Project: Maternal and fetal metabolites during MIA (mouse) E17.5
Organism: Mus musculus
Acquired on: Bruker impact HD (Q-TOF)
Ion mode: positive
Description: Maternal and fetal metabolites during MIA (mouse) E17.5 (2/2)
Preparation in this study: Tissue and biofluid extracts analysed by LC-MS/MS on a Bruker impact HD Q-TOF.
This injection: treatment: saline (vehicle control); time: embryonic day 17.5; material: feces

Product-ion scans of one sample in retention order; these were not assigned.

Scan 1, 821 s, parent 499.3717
- 83.049 / 2.6
- 87.046 / 5.6
- 133.023 / 43.6
- 152.035 / 2.7
- 369.049 / 2.6
- 411.321 / 4.1
- 457.287 / 4.4
- 497.432 / 3.6
- 497.495 / 4.8
- 499.372 / 100.0

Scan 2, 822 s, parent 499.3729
- 133.023 / 31.8
- 137.135 / 2.5
- 224.865 / 2.4
- 411.316 / 5.4
- 457.289 / 4.4
- 496.285 / 1.8
- 496.311 / 2.6
- 497.356 / 1.8
- 497.515 / 2.4
- 499.374 / 100.0

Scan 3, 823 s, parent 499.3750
- 118.987 / 3.6
- 133.024 / 54.9
- 134.027 / 4.8
- 216.103 / 6.4
- 233.076 / 4.0
- 411.324 / 5.6
- 412.309 / 3.7
- 457.287 / 4.6
- 496.985 / 4.2
- 499.371 / 100.0

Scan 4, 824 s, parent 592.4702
- 202.119 / 9.2
- 204.016 / 3.4
- 227.033 / 3.8
- 511.324 / 3.9
- 548.411 / 7.3
- 576.441 / 74.4
- 577.445 / 19.8
- 578.445 / 5.5
- 590.471 / 17.8
- 592.473 / 100.0

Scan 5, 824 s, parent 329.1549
- 95.018 / 8.1
- 109.102 / 10.1
- 137.131 / 7.6
- 165.073 / 5.8
- 240.237 / 5.8
- 259.177 / 7.1
- 281.905 / 6.3
- 286.326 / 8.9
- 295.678 / 7.1
- 329.157 / 100.0

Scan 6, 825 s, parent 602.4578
- 320.128 / 3.1
- 321.136 / 8.7
- 322.143 / 7.7
- 323.146 / 3.1
- 334.140 / 3.2
- 516.350 / 3.2
- 572.411 / 4.3
- 587.433 / 2.9
- 599.460 / 2.8
- 602.458 / 100.0

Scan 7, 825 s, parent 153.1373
- 109.075 / 9.1
- 153.137 / 100.0

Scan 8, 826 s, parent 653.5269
- 87.045 / 4.1
- 264.264 / 2.4
- 281.218 / 2.6
- 321.321 / 2.2
- 346.246 / 5.5
- 389.258 / 3.8
- 615.535 / 3.0
- 650.521 / 3.0
- 651.497 / 5.1
- 653.532 / 100.0

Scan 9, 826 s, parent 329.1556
- 177.070 / 13.2
- 235.897 / 29.1
- 262.884 / 11.7
- 263.863 / 13.2
- 263.898 / 26.4
- 287.140 / 10.2
- 291.194 / 10.9
- 293.167 / 9.4
- 327.169 / 10.6
- 329.157 / 100.0

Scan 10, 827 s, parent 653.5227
- 117.090 / 4.8
- 233.174 / 2.0
- 309.274 / 1.8
- 346.247 / 4.7
- 447.308 / 2.4
- 615.533 / 2.5
- 632.494 / 3.7
- 650.493 / 2.8
- 651.496 / 6.0
- 653.525 / 100.0

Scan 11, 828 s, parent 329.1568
- 118.968 / 7.6
- 208.096 / 8.4
- 233.885 / 8.0
- 237.883 / 10.8
- 240.268 / 9.2
- 280.902 / 10.0
- 281.895 / 14.8
- 282.892 / 8.8
- 327.160 / 9.2
- 329.153 / 100.0

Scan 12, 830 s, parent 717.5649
- 87.041 / 5.3
- 242.287 / 6.1
- 310.213 / 4.4
- 419.790 / 3.4
- 452.267 / 3.5
- 697.563 / 7.0
- 714.539 / 4.1
- 715.479 / 7.3
- 715.547 / 5.6
- 717.565 / 100.0

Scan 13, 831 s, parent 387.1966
- 97.104 / 7.0
- 135.113 / 4.2
- 139.109 / 5.0
- 328.319 / 4.6
- 341.198 / 11.8
- 361.826 / 5.0
- 379.658 / 5.4
- 385.252 / 49.1
- 385.286 / 19.6
- 387.196 / 100.0

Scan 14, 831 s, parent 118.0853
- 94.942 / 4.9
- 118.086 / 100.0

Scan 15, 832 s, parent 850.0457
- 117.092 / 7.6
- 245.935 / 9.7
- 543.962 / 8.1
- 675.974 / 15.0
- 807.904 / 9.9
- 808.003 / 100.0
- 809.004 / 22.5
- 847.582 / 67.6
- 848.513 / 9.1
- 850.053 / 41.2

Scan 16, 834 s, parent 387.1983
- 189.155 / 6.1
- 204.931 / 5.8
- 245.232 / 6.7
- 316.321 / 7.3
- 339.342 / 8.1
- 341.189 / 7.9
- 381.062 / 6.3
- 385.258 / 41.3
- 385.404 / 6.1
- 387.200 / 100.0

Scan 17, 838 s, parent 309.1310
- 86.074 / 7.1
- 136.976 / 7.8
- 137.134 / 6.5
- 149.139 / 7.8
- 176.115 / 7.1
- 206.101 / 11.8
- 220.144 / 6.8
- 249.245 / 6.5
- 270.277 / 7.5
- 309.130 / 100.0

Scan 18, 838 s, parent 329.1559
- 147.081 / 8.5
- 201.034 / 7.9
- 224.083 / 7.9
- 231.249 / 8.5
- 263.881 / 7.9
- 281.911 / 10.9
- 283.153 / 20.0
- 283.887 / 8.8
- 327.183 / 12.4
- 329.153 / 100.0

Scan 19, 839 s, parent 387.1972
- 138.131 / 8.1
- 191.090 / 7.2
- 199.188 / 8.1
- 219.212 / 9.4
- 232.942 / 9.4
- 313.196 / 7.2
- 341.202 / 12.5
- 385.255 / 46.4
- 385.278 / 32.6
- 387.197 / 100.0

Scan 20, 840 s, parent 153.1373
- 134.924 / 7.4
- 153.138 / 100.0

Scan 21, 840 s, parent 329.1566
- 179.143 / 7.2
- 187.039 / 7.2
- 217.972 / 8.9
- 242.194 / 8.6
- 253.895 / 9.2
- 279.904 / 7.2
- 283.159 / 6.7
- 285.173 / 7.0
- 314.293 / 7.8
- 329.157 / 100.0

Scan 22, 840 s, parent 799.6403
- 195.101 / 5.5
- 261.173 / 4.2
- 308.954 / 4.0
- 515.364 / 7.3
- 543.394 / 4.3
- 627.521 / 4.3
- 796.564 / 5.6
- 796.659 / 10.8
- 797.498 / 4.9
- 799.647 / 100.0

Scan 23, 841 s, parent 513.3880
- 99.082 / 3.9
- 133.022 / 5.9
- 147.040 / 39.5
- 283.288 / 5.9
- 293.304 / 3.8
- 434.506 / 5.0
- 444.410 / 4.0
- 496.429 / 4.3
- 510.521 / 4.6
- 513.388 / 100.0

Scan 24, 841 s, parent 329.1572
- 232.889 / 5.7
- 235.886 / 8.8
- 241.105 / 7.4
- 248.862 / 8.1
- 262.892 / 11.5
- 271.139 / 5.7
- 281.891 / 7.4
- 286.304 / 9.8
- 327.258 / 6.4
- 329.157 / 100.0

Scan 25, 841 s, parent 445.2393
- 99.078 / 5.8
- 191.084 / 6.6
- 283.149 / 5.5
- 302.158 / 5.8
- 341.196 / 5.8
- 399.236 / 12.8
- 443.249 / 7.7
- 443.292 / 8.4
- 443.328 / 24.8
- 445.239 / 100.0

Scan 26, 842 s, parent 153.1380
- 92.054 / 5.0
- 112.087 / 6.1
- 153.136 / 100.0

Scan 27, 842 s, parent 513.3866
- 133.022 / 20.8
- 142.936 / 5.1
- 147.040 / 11.3
- 218.129 / 3.5
- 230.120 / 3.7
- 232.133 / 3.2
- 320.232 / 3.3
- 408.807 / 3.0
- 426.341 / 3.1
- 513.389 / 100.0

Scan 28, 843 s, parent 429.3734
- 124.054 / 7.8
- 163.111 / 17.5
- 164.115 / 10.4
- 165.091 / 21.0
- 289.223 / 9.3
- 373.312 / 7.8
- 427.206 / 13.0
- 427.258 / 7.8
- 427.301 / 100.0
- 429.377 / 25.1

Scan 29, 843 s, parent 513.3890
- 81.033 / 2.6
- 133.024 / 19.0
- 147.039 / 7.1
- 148.043 / 2.6
- 422.715 / 3.1
- 425.349 / 3.9
- 463.949 / 2.8
- 489.794 / 2.6
- 511.308 / 3.1
- 513.391 / 100.0

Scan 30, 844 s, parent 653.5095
- 118.968 / 2.8
- 187.999 / 3.0
- 206.005 / 2.8
- 331.170 / 2.5
- 364.185 / 2.4
- 493.987 / 2.9
- 513.399 / 3.3
- 528.350 / 3.1
- 651.495 / 6.0
- 653.513 / 100.0
